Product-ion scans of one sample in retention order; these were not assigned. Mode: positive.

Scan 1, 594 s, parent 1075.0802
Top: 154.090
High: 150.997 629.236 788.674 904.955
Mid: 153.063 154.105 664.311 695.589 821.712 922.009 943.990 1015.913 1056.946

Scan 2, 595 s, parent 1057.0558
Top: 136.071 612.050
High: 149.037 558.956 625.631 755.685 770.055 803.539 813.091 877.563 944.995 945.004 970.576 1044.616

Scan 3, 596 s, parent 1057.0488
Top: 943.948 943.994
High: 100.140 114.101 270.904 451.421 480.282 530.249 616.332 652.356 885.606 917.458 944.989 1021.898

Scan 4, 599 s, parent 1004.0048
Top: 943.986
High: 279.801 326.880 586.780 613.622 716.239 814.744 902.011 944.090
Mid: 477.694 585.166 644.657 945.019 945.993

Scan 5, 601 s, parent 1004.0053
Top: 943.982
Mid: 107.039 320.894 749.885 798.672 821.597 827.576 862.644 943.937 944.340
Low: 755.695 819.693

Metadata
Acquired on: maXis
Preparation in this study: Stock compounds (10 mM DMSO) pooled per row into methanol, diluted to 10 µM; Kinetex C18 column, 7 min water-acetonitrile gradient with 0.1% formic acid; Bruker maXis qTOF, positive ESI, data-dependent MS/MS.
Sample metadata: dose: 10 µM; extract: methanol; run type: standard
Project: NIH Pharmacologically Active Library
